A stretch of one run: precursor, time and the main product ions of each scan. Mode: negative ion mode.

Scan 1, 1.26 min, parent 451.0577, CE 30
191.056:100 179.034:76

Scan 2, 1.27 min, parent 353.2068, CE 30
191.056:100 135.045:73 179.035:34 134.037:9 191.138:5

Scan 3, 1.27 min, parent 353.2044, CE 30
191.056:100 135.045:90 179.035:34 134.038:8 127.040:5

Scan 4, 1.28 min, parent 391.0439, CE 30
216.990:100

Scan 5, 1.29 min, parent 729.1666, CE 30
375.070:100

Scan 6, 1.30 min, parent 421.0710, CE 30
201.016:100 375.069:89 179.034:72 259.028:17 375.102:11

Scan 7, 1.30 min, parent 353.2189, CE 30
191.056:100 135.045:85 179.034:31 134.037:7 173.045:4

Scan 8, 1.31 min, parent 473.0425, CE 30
191.056:100 375.074:82 201.017:45 135.044:42 179.034:39 189.057:25

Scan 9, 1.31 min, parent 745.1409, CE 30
391.042:100 353.086:19 375.065:14

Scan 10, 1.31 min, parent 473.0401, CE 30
191.056:100 179.036:54 375.069:48

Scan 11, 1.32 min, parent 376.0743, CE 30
202.019:100 201.016:81 136.049:58 135.042:49

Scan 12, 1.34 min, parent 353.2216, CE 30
191.056:100 135.045:83 179.035:34 134.037:9

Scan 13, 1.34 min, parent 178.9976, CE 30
135.045:100 134.040:83

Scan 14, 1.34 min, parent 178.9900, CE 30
135.046:100

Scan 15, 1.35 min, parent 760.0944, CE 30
407.007:100

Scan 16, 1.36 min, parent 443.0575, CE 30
375.070:100 179.034:90 201.014:54 191.055:43

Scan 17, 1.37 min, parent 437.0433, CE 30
391.042:100 216.989:85 275.021:68 218.998:46 275.011:42 179.039:37

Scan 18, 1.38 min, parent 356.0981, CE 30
193.061:100 215.942:46

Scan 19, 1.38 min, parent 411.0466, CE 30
375.069:100 201.017:87 135.045:61 179.033:44 331.070:23

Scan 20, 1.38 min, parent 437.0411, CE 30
216.992:100 391.041:64 275.008:35 173.047:25

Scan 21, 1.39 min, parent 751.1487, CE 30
375.070:100

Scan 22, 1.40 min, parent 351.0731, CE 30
133.029:100

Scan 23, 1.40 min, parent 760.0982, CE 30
407.008:100 408.014:85 405.998:56 760.101:51 375.078:48 238.046:27

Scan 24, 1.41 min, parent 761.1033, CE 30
407.007:100 408.011:24 761.095:23

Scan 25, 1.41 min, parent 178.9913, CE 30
134.039:100

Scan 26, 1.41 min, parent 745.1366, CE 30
391.044:100 375.067:12 353.091:9

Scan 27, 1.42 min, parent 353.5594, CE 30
191.056:100 135.045:83 192.059:41 136.048:29 179.035:25 180.037:20 127.039:5 134.038:5

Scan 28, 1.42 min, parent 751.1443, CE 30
375.071:100

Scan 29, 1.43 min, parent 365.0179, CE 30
210.993:100

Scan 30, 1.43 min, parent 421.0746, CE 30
375.070:100 201.017:87 179.034:43 135.045:35 157.025:18 259.029:12 134.037:9

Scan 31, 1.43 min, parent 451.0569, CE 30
191.056:100 179.035:57 135.045:35 353.092:8 265.324:6

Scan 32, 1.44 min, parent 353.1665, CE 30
191.056:100 135.045:84 179.035:31 134.037:9 161.024:5

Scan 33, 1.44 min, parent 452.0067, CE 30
191.055:100

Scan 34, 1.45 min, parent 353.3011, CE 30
191.056:100 135.045:82 179.035:33 134.037:10

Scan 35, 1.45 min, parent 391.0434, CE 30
216.991:100 179.035:22

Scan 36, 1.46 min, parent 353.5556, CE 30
191.055:100 135.044:80 192.060:48 136.048:41 179.034:33 180.037:14 134.036:5 161.025:5 111.045:4

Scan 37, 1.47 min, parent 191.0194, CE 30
111.010:100

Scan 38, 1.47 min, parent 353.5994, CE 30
191.056:100 135.044:78 192.060:72 136.048:53 180.038:24 179.034:22 134.036:6

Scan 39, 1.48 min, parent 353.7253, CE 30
191.056:100 192.059:77 135.045:75 136.048:67 180.038:40 179.035:31 134.036:9 173.046:6 162.028:6 127.039:5

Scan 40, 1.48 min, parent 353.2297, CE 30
191.056:100 135.045:79 179.035:33 134.037:9 161.023:5

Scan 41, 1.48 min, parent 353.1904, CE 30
191.056:100 135.045:86 179.035:33 134.037:10

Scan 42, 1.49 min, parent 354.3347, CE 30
191.056:100 135.045:86 136.048:78 192.059:75 180.038:37 179.035:31 134.036:8 127.039:5 111.045:4 162.027:4

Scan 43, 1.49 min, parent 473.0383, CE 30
191.056:100 135.045:41 179.034:36 201.016:34

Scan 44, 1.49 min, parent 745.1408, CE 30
391.044:100 353.089:16 375.069:13 745.131:6

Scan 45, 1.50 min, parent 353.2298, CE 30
191.056:100 135.045:85 179.035:33 134.037:9

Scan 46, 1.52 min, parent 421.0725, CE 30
375.069:100 201.017:87 179.035:57 135.045:17 157.026:10 173.045:6 127.040:5

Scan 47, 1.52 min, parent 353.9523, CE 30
191.056:100 135.044:83 136.048:72 192.059:68 180.038:42 179.034:27 134.037:10 162.027:5 127.039:4

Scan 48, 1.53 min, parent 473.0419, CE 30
191.057:100 375.070:55 179.033:44 135.042:21

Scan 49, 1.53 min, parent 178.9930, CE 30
135.049:100

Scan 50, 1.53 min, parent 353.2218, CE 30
191.056:100 135.045:81 179.035:35 134.037:9

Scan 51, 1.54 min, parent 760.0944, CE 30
407.006:100 408.020:71 364.028:39 553.071:30 425.016:29

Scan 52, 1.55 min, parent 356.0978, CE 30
135.044:100 193.064:52 136.048:46

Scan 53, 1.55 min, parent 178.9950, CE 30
134.036:100

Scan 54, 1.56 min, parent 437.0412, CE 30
216.989:100 234.992:59 275.024:49 275.008:36

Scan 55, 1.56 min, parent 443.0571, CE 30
375.069:100 179.031:30 201.018:30 191.054:26

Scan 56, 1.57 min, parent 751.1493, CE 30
375.072:100

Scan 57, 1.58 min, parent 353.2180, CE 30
191.056:100 135.045:86 179.035:35 134.037:9 161.024:4

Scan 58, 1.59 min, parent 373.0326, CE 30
149.060:100 219.031:55 102.732:16

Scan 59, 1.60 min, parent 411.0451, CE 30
201.016:100 179.034:96 375.070:69

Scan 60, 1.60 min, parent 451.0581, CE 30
191.057:100 179.034:56 135.044:27

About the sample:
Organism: Ipomoea batatas
Mass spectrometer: Shimadzu LCMS-9030
Strain: Jane
Material: leaves
Method: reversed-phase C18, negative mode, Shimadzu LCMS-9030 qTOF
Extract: 80% methanol
Sample: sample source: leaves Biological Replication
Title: Metabolomic profiles of sweet potato (Ipomoea batatas) cultivars: Insights into biochemical differences
Accession: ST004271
